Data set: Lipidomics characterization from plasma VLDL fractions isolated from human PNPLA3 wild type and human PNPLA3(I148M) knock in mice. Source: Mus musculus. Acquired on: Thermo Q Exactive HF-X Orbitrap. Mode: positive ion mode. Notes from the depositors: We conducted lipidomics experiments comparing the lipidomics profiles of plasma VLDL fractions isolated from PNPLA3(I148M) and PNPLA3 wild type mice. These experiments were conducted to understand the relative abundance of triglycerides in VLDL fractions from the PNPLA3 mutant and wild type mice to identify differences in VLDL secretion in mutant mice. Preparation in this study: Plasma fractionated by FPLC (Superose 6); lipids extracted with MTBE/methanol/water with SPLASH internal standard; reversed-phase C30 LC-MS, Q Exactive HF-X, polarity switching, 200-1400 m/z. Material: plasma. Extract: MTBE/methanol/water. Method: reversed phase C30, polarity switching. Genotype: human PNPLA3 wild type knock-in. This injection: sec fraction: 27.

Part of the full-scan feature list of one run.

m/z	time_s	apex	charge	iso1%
285.1309	1330	6.9e5	-	-
215.1255	1330	5.2e5	-	-
310.2354	1330	4.5e5	-	-
371.2772	1330	4.5e5	-	-
546.2854	1330	4.1e5	-	-
760.6673	1330	3.9e5	-	-
857.7574	1330	3.8e5	-	-
215.0792	1330	3.5e5	-	-
413.2665	1330	3.5e5	-	-
374.3031	1330	3.3e5	-	-
679.5759	1330	3.2e5	-	-
517.2570	1330	3.1e5	-	-
739.5739	1330	2.6e5	-	-
213.1098	1330	2.5e5	-	-
341.2664	1330	2.3e5	-	-
241.0957	1330	2.3e5	-	-
982.8747	1330	2.2e5	-	-
283.2247	1330	2.2e5	-	-
443.1835	1330	2.0e5	-	-
289.1622	1330	1.9e5	-	-
390.2980	1330	1.9e5	-	-
313.1167	1330	1.8e5	-	-
475.3937	1330	1.8e5	-	-
766.7185	1330	1.7e5	-	-
255.1063	1331	7.6e5	-	-
675.6077	1331	6.0e5	1	57
371.3686	1331	5.1e5	1	26
355.2817	1331	4.7e5	-	-
337.1047	1331	3.6e5	-	-
229.1997	1331	3.0e5	-	-
785.6888	1331	2.8e5	-	-
350.2666	1331	2.7e5	-	-
937.0056	1331	2.5e5	1	73
388.2544	1331	2.3e5	-	-
685.4367	1331	1.9e5	-	-
965.0381	1332	3.2e5	-	-
962.8539	1332	3.0e5	-	-
260.1355	1332	3.0e5	-	-
786.6861	1332	2.8e5	-	-
321.2642	1332	2.2e5	-	-
1126.1222	1332	2.1e5	-	-
893.8362	1332	2.0e5	-	-
308.2433	1332	1.7e5	-	-
395.3678	1333	3.8e5	-	-
409.2550	1333	3.2e5	-	-
993.0700	1333	2.9e5	-	-
438.2278	1333	2.6e5	-	-
549.5375	1333	2.6e5	-	-
241.1296	1333	2.1e5	-	-
323.1455	1333	2.1e5	-	-
248.1243	1333	1.8e5	-	-
542.4270	1333	1.8e5	-	-
717.6135	1333	1.7e5	-	-
381.1495	1334	2.8e5	-	-
432.2385	1334	1.7e5	-	-
290.2689	1335	6.1e5	-	-
991.9231	1335	3.9e5	1	85
353.1548	1335	3.7e5	-	-
477.4784	1335	3.3e5	-	-
282.1176	1335	2.8e5	-	-
913.8410	1335	2.5e5	-	-
392.2878	1336	6.2e5	-	-
207.1603	1336	2.2e5	-	-
437.3608	1336	5.9e5	-	-
918.8491	1336	4.9e5	-	-
331.1725	1336	4.3e5	-	-
299.2731	1337	1.0e6	-	-
239.1274	1337	7.1e5	-	-
509.4750	1337	6.4e5	-	-
319.1726	1337	5.9e5	-	-
666.2985	1337	5.2e5	-	-
686.6567	1337	4.4e5	-	-
537.5057	1337	4.0e5	-	-
591.5652	1337	3.4e5	-	-
285.2574	1338	1.0e6	-	-
271.2417	1338	8.3e5	-	-
327.3039	1338	7.9e5	-	-
241.1949	1338	7.6e5	-	-
235.2419	1338	7.3e5	-	-
255.2107	1338	7.0e5	-	-
249.2577	1338	5.2e5	-	-
301.4888	1338	4.0e5	-	-
221.2264	1339	9.9e5	-	-
207.2107	1339	9.3e5	-	-
224.9362	1339	8.7e5	-	-
408.3686	1339	8.0e5	-	-
723.5107	1339	6.6e5	-	-
231.2107	1339	5.3e5	-	-
892.8337	1339	4.9e5	-	-
369.0888	1339	4.5e5	-	-
722.6451	1339	4.1e5	-	-
393.3327	1339	4.0e5	-	-
344.2280	1339	3.0e5	-	-
220.2141	1340	7.1e5	-	-
393.3204	1340	5.7e5	-	-
483.4089	1340	5.1e5	-	-
419.3155	1340	4.9e5	-	-
354.3368	1340	4.1e5	-	-
377.3261	1341	8.2e5	-	-
270.2427	1341	5.9e5	-	-
